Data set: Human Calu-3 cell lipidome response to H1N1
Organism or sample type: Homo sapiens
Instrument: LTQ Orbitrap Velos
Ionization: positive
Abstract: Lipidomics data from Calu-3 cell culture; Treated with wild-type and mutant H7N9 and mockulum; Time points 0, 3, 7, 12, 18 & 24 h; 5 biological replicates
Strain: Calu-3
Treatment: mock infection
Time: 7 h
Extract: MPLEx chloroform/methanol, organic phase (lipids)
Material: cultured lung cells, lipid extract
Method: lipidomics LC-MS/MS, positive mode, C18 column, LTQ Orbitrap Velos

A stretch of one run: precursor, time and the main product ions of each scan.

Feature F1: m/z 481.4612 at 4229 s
strong [over 33%]: 141.1763 225.2405 263.2658 281.3376
medium [8 to 33%]: 109.0842 123.1209 127.1599 155.1729 197.2298 207.2354 241.2391 297.3272 309.3770 463.5403
weak [up to 8%]: 113.8801 201.1966 224.1022 308.0169 371.3840 438.4078 440.0231 465.3709

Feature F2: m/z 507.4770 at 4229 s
strong [over 33%]: 307.3762
medium [8 to 33%]: 121.1262 123.1132 135.1433 137.1097 163.1942 177.1698 219.2275 225.2204 279.3475 289.3191
weak [up to 8%]: 111.1299 165.1951 191.2412 205.2430 241.2179 261.2557 323.3328 335.2763 451.8182 465.2824 489.4153

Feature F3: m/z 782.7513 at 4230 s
strong [over 33%]: 723.5750 764.8436
medium [8 to 33%]: 184.2338 509.5314 537.6183 599.5349 623.7968 738.5414 763.3788 766.0133
weak [up to 8%]: 390.2773 395.6761 397.4279 485.3414 500.4449 517.7776 573.6351 604.6704 639.5126 671.1096 711.6515 724.5385

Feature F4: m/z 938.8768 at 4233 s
strong [over 33%]: 609.8903 610.6053 655.6226 656.7284 878.4857 920.8383
medium [8 to 33%]: 633.7543 640.4587 654.3723 657.6437 659.4765 660.5082 681.8519 682.7629 685.0549 752.3125 755.6637 757.6788 789.9032 903.9432 919.7610 921.8202

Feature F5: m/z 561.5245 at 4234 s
strong [over 33%]: 263.2676 281.3040 289.3111 305.2870 307.2473 319.3402
medium [8 to 33%]: 135.0638 137.1066 141.1397 149.1172 163.0883 169.1837 177.1994 219.1260 233.2122 245.2966 295.3443 321.3040 543.6680
weak [up to 8%]: 123.0890 165.1559 205.2129

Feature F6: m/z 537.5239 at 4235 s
strong [over 33%]: 113.1048 239.2659 281.2758 297.2919 443.5280 481.1976
medium [8 to 33%]: 137.1028 139.1132 151.1315 170.2020 180.0926 207.2639 211.2557 269.0901 283.3402 289.2912 291.2310 299.0958 309.3833 494.4721 523.4407 530.1622

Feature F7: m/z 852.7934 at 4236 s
strong [over 33%]: 552.5874 553.5789 578.5906 579.5736
medium [8 to 33%]: 551.5967 577.6180 793.6752 835.8096
weak [up to 8%]: 550.6317 606.6313 607.5901

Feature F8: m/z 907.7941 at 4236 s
strong [over 33%]: 184.0730
medium [8 to 33%]: 185.0767
weak [up to 8%]: 124.9997 603.5324 625.5168

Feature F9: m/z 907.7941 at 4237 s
strong [over 33%]: 625.5647
medium [8 to 33%]: 626.4938
weak [up to 8%]: 602.6916 603.7433 622.6360 623.6238 651.6517

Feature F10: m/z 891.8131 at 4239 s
strong [over 33%]: 184.0731
weak [up to 8%]: 151.0297 215.1780 299.2701 314.2516 320.2278 402.2306 550.3143 551.4628 695.9556 812.6683

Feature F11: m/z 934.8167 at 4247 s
strong [over 33%]: 184.0730 311.2940
medium [8 to 33%]: 100.1121 185.0769 283.2627 630.5528 652.5378
weak [up to 8%]: 95.0861 106.8883 186.0773 346.2957 347.0759 428.9958 577.4884 629.5588 651.5291 701.5141 715.1200

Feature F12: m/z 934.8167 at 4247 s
strong [over 33%]: 625.5770 651.7119 652.6896 653.5936 917.8986
medium [8 to 33%]: 311.2961 597.5795 601.5366 623.6241 624.6536 626.5177 629.7686 648.6061 649.8044 650.6789 654.7314 663.6320 678.8439 739.5358 752.7701 916.6956
weak [up to 8%]: 367.2463

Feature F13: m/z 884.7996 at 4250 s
strong [over 33%]: 184.0732
medium [8 to 33%]: 185.0767
weak [up to 8%]: 125.0000

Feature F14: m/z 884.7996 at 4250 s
strong [over 33%]: 599.6309 600.4883 601.6375 602.7190 629.6669
medium [8 to 33%]: 573.5414 575.5984 579.8411 603.5916 604.7281 605.5526 626.4670 627.6418 628.5959 810.9640 867.1309
weak [up to 8%]: 327.1975 493.4104 529.4600 543.5798 555.6646 867.9679

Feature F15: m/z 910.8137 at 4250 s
strong [over 33%]: 184.0729
medium [8 to 33%]: 185.0770
weak [up to 8%]: 95.0854 109.1007 168.0710 186.0749 328.9157 377.9438 421.8848 605.5325 631.4536 721.9387 778.8244 906.3890

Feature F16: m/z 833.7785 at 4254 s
strong [over 33%]: 184.0730
medium [8 to 33%]: 185.0767 186.0773

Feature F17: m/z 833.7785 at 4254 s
strong [over 33%]: 551.5110 577.5785
medium [8 to 33%]: 184.0247 549.6945 579.7067 815.7859 816.8540
weak [up to 8%]: 185.0519 186.0816 356.9921 578.5635 594.9045 604.6394 746.9490 802.4716

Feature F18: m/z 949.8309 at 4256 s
strong [over 33%]: 311.2792 665.5652 667.7958 893.3010 931.8590 932.7462
medium [8 to 33%]: 312.3698 513.2994 520.6707 524.3545 624.7473 653.3852 693.6497 694.5100 721.3101 726.7310 778.0773 781.0455 847.7217 889.2465 891.3313 933.4796

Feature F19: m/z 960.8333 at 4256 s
strong [over 33%]: 309.2800 311.2944
medium [8 to 33%]: 90.8891 95.0860 129.8673 136.0952 184.0736 207.9636 215.1273 249.7853 260.8399 283.2221 300.7771 307.0603 410.7546 439.2346 577.4800 702.9783 863.2714

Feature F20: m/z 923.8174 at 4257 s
strong [over 33%]: 579.5453 641.7231 653.5172 882.3822 905.7499
medium [8 to 33%]: 287.1462 329.2044 341.3395 385.1795 447.5316 455.5171 565.4489 580.6235 591.5745 615.7346 638.6055 639.7089 667.5724 683.7726 685.7965 868.9794 893.0791

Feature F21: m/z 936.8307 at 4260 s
strong [over 33%]: 184.0732 311.2944
medium [8 to 33%]: 163.9238 166.8091 189.7957 283.2644 312.3004 314.2622 390.9789 499.8732 530.9415 603.5225 652.5547 857.9257 873.3243

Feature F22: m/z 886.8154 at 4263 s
strong [over 33%]: 184.0731
weak [up to 8%]: 95.0856 109.1012

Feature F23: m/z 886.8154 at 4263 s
strong [over 33%]: 601.6409 602.5953 604.6207 630.6901 868.9395
medium [8 to 33%]: 313.3124 420.4140 527.7180 528.5439 556.7599 578.5357 580.7516 592.4668 603.6829 605.5280 612.6974 629.7652 631.6481 869.9495
weak [up to 8%]: 574.7175 632.8214 868.0477

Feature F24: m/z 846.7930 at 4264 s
strong [over 33%]: 184.0842 829.9386 846.7985
medium [8 to 33%]: 537.6833 547.6707 549.5824 573.7214 575.5004 577.6351 590.5400 661.8561 828.8947
weak [up to 8%]: 297.0824 509.5920 546.1862 551.6210 576.6144 594.3173 664.5927 722.6101 819.7881 823.2240

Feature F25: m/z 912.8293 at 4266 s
strong [over 33%]: 184.0730
medium [8 to 33%]: 95.0857 124.9998 289.2543 315.2690 628.5374
weak [up to 8%]: 115.0834 147.8462 148.9232 153.0479 208.2252 224.1377 275.8505 300.0935 447.2830 461.2088 462.9012 519.3384 566.2580 778.6812 799.4249 894.8109

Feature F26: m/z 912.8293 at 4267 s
strong [over 33%]: 895.8208
medium [8 to 33%]: 564.5997 565.6300 894.6567
weak [up to 8%]: 563.7039 612.6935 613.6587 627.7141 628.6263 653.6229

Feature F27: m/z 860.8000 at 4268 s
strong [over 33%]: 507.3198 578.6445 603.4714 604.5911 650.7363 740.9208 767.7021 830.8130 842.8177
medium [8 to 33%]: 313.2858 348.0582 552.4586 580.7017 586.5026 608.4435 791.6743 800.8091 801.6875 825.8239 844.0768 844.7860 859.1204

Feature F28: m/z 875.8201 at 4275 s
strong [over 33%]: 313.2934 441.2538 577.6393 578.6335 602.7122 619.5565 815.4456 816.3843 817.1115 857.6934
medium [8 to 33%]: 353.2609 465.4173 559.4633 591.8506 597.3582 636.6361 641.6726 691.8115 692.8773 801.9580 842.0775 853.4396

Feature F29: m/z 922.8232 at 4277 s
strong [over 33%]: 611.6782 625.7080 626.5573 637.7618 639.6263 640.6506 666.6262
medium [8 to 33%]: 591.6394 603.7333 613.6849 614.7127 623.7269 627.4979 638.6199 641.9249 651.6084 653.6106 665.4995 780.9453 866.8602 904.9324 905.9115

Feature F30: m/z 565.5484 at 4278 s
strong [over 33%]: 151.1210 169.1389 239.2697 253.2563 281.3522 282.3169 291.3495 308.3792 321.3003 324.3718
medium [8 to 33%]: 123.0915 141.0887 152.1094 211.2504 221.2438 240.1719 257.2885 261.2595 289.2894 323.2654 337.2952 548.5353

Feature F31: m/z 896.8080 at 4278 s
strong [over 33%]: 564.6187 565.5871 566.6055 612.6995 613.6274 614.7639 628.6605 640.7510 653.6991 654.7405 878.9031
medium [8 to 33%]: 314.2318 315.3289 537.6935 554.5927 563.5853 611.8793 625.5299 629.9025 639.6696 642.7151 840.9210

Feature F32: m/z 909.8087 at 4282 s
strong [over 33%]: 909.8108
medium [8 to 33%]: 599.5424 625.5482 627.5667 653.5699
weak [up to 8%]: 577.5402 600.5488 605.6737 608.7346 623.5383 624.5398 626.6160 628.5701 631.6947 651.5732 652.6282 654.5815 892.0349 892.8916

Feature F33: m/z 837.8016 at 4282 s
strong [over 33%]: 563.6771 564.5382 778.6163 819.7535 820.8019
medium [8 to 33%]: 184.0418 537.5751 538.6474 539.6244 540.7720 550.6630 551.5627 552.4181 565.5963 578.4708 580.5905 592.6336 613.4321 638.4355 654.6656 698.1112 792.3734

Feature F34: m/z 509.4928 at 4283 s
strong [over 33%]: 281.2960
medium [8 to 33%]: 113.0631 127.1335 155.1975 183.2210 211.2628 225.2502 253.2167 263.2744 269.3224
weak [up to 8%]: 123.1057 141.1398 193.2091 213.1895 235.1736 309.3035 397.4429 407.4036 449.3435 451.0993 477.2147 500.2246

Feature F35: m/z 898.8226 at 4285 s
strong [over 33%]: 502.5660 614.6982 881.0159
medium [8 to 33%]: 250.2424 265.2733 304.1931 335.3112 381.3265 392.3707 415.5006 550.5759 555.6927 559.6155 565.7126 579.6271 600.8265 613.5351 615.7258 642.8225 694.1097 880.1552 881.8936

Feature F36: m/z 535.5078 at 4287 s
strong [over 33%]: 141.1212 225.2579 281.3026 307.3597 517.3465 519.3729
medium [8 to 33%]: 123.1306 127.0976 137.0323 161.0009 237.1839 261.2736 289.3488 373.1643 437.5232 450.4199 461.4557 477.2748 499.2589 500.3292 518.2631
weak [up to 8%]: 396.3798

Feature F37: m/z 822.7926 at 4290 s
strong [over 33%]: 184.0759 455.3411 523.6161 549.5273 577.6161 625.7006 762.8712 763.7191 805.0222 805.8787
medium [8 to 33%]: 354.3626 357.1147 508.5279 524.7275 551.7401 779.5347 790.0266 790.9926 795.2870 803.9720 812.3414 816.8088

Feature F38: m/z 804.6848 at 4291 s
strong [over 33%]: 184.0056
medium [8 to 33%]: 782.0420 786.8877
weak [up to 8%]: 186.2212 547.2753 595.3020 623.2197 663.6302 773.0496 796.0731

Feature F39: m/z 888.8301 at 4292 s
strong [over 33%]: 603.6533 604.6792 605.6560 606.6468 631.7261 632.6199 870.9119
medium [8 to 33%]: 530.6318 557.6803 577.6311 871.7947
weak [up to 8%]: 341.2267 363.4402 425.4539 531.6755 538.6018 558.8622 578.6166 585.6138 633.4439 637.5295 660.6358

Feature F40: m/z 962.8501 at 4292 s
strong [over 33%]: 100.1121 132.0490 141.0410 145.0993 184.0714 195.0471 243.7513 345.4237 358.9619 424.3976 481.4454 600.1661 619.9288 652.5329 657.5720 679.5678 680.5579 746.4962 752.1683 852.5829
medium [8 to 33%]: 337.9707

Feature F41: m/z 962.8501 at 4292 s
strong [over 33%]: 651.5615 679.5795
medium [8 to 33%]: 617.7427 623.6124 624.7191 625.7716 652.6138 653.7062 657.7716 680.6749 681.6883 682.7479 707.6737 943.8734 945.9437
weak [up to 8%]: 597.6405 598.5229 599.4715 613.9612 626.6339 706.6094 944.9934

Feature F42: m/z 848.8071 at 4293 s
strong [over 33%]: 830.7798
medium [8 to 33%]: 789.6226

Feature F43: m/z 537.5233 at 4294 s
strong [over 33%]: 225.2542 239.2070 281.2963
medium [8 to 33%]: 127.1296 141.1074 155.1698 169.1821 253.1827 263.2115 269.3008 297.3134 519.3787 520.1826
weak [up to 8%]: 113.1427 125.0366 211.1878 257.2001 282.2824 318.2473 481.2841 494.7130 504.1096

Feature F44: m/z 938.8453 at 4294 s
strong [over 33%]: 592.6121 593.6454 921.8580
medium [8 to 33%]: 589.5355 591.6197 639.6221 653.7288 655.5839
weak [up to 8%]: 590.6633 626.5438 627.5903 629.5508 637.2693 650.6384 651.6183 652.6414 654.6336 656.5603 657.6757 680.6686 904.0128 920.6741

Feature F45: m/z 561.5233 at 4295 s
strong [over 33%]: 123.1389 245.2397 263.2142 281.2758 321.3607 543.2529
medium [8 to 33%]: 119.0728 161.2009 166.1086 178.9479 183.1403 191.0901 247.2697 289.3542 299.2984 515.3145 554.3129
weak [up to 8%]: 125.1510 237.7544 339.2643 470.4231 546.2560

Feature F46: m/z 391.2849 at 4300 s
strong [over 33%]: 149.1179 279.2203 373.1913
medium [8 to 33%]: 137.1720 173.1101 248.2233 265.0752 274.2978 295.1405 306.1621 306.8917 349.3765 359.0641 362.3965 374.6625 378.1696 379.1473
weak [up to 8%]: 207.2547

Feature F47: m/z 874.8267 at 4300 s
strong [over 33%]: 184.0729
medium [8 to 33%]: 185.0766 575.5041 577.5200
weak [up to 8%]: 95.0854 124.9998 186.0773 601.5163 603.5315

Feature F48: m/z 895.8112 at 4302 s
strong [over 33%]: 563.5715 613.5966 653.5857
medium [8 to 33%]: 315.1835 639.5748 655.6023 877.8362
weak [up to 8%]: 297.2896 371.2745 565.6110 566.6217 579.6136 625.6178 627.5875 629.5336 641.7145 797.7107

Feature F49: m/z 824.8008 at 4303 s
strong [over 33%]: 551.6428
medium [8 to 33%]: 184.0892 487.6758 523.5316 537.6694 552.3160 615.8232 712.9822 765.6310 766.5535 807.7976 813.4885
weak [up to 8%]: 282.2601 565.4436 567.7108 579.8127 592.7675 752.9681 767.2001 780.8113 789.3075 792.9832

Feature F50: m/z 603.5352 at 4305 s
strong [over 33%]: 265.1939 603.5438
weak [up to 8%]: 135.0979 149.0554 151.1610 165.1743 187.0101 191.2051 247.2637 264.2696 266.1554 313.2957 319.3738 321.3321 339.3214 529.6134 582.0893 585.7816

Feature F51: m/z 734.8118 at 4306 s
strong [over 33%]: 717.8035
medium [8 to 33%]: 183.9250 717.0125
weak [up to 8%]: 715.8606

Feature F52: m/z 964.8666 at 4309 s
strong [over 33%]: 311.3609 312.2850 653.5082 655.5458 656.6827 679.6087 904.8235 946.4225 947.9335
medium [8 to 33%]: 575.5507 605.5222 612.1191 633.5593 678.9786 680.4914 682.8037 683.7823 707.5978 742.6298 893.0837 925.1467 953.6301

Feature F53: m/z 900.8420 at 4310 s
strong [over 33%]: 184.0729
medium [8 to 33%]: 185.0767 601.5178
weak [up to 8%]: 95.0857 124.9997 186.0775 603.5293

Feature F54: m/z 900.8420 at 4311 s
strong [over 33%]: 493.3059 578.7859 642.8704 645.5923 648.2867 672.5121 789.5740 841.3130 882.8589 883.9847
medium [8 to 33%]: 261.3043 339.1190 539.6334 549.6166 614.5947 617.4674 644.6216 666.5862 730.6151 825.7545 844.3427 881.3694

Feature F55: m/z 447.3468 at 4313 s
strong [over 33%]: 289.2494 376.0056 376.8953 391.3312 429.4753 431.0941 439.3693
medium [8 to 33%]: 141.1528 237.2473 389.1263 419.3433 430.3819

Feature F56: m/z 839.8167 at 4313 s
strong [over 33%]: 552.5442 566.5306 780.6841 821.9392 823.0695
medium [8 to 33%]: 184.1195 513.6039 537.5201 538.6042 551.5449 558.6361 564.7752 565.5226 580.6964 656.7618 713.8503 739.8513 762.6731 779.3279 807.0739 812.8992 819.9598

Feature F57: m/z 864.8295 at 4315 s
strong [over 33%]: 565.6605 591.6033 847.8768
medium [8 to 33%]: 563.6338 564.7608 577.6854 578.6659 579.6501 590.5656
weak [up to 8%]: 185.0969 538.5005 589.8018 679.4935 714.5485 783.1056 806.7799 846.9512

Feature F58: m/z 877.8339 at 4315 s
strong [over 33%]: 465.2949 573.0790 578.7151 579.6139 580.7554 785.6477 819.8207
medium [8 to 33%]: 290.2017 533.5022 577.6412 607.6195 628.6150 707.2305 782.4122 790.9598 838.9777 860.0583 861.0905

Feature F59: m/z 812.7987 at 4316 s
strong [over 33%]: 184.0314 794.9064 796.0721
medium [8 to 33%]: 306.3541 402.0510 404.6769 438.4226 463.4648 488.4434 489.2415 538.6427 585.6660 592.5898 613.3578 629.7982 685.9407 701.5140 724.6970 733.5563 770.7793 777.8668 779.7982

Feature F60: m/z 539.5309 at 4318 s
strong [over 33%]: 112.1491 156.1908 281.2380 282.3360 522.2561
medium [8 to 33%]: 114.0741 139.0673 167.2035 171.2186 240.1914 258.2319 263.7071 284.0809 309.3423 479.4818 521.2421
weak [up to 8%]: 157.1662 185.2148 225.2813 265.1998
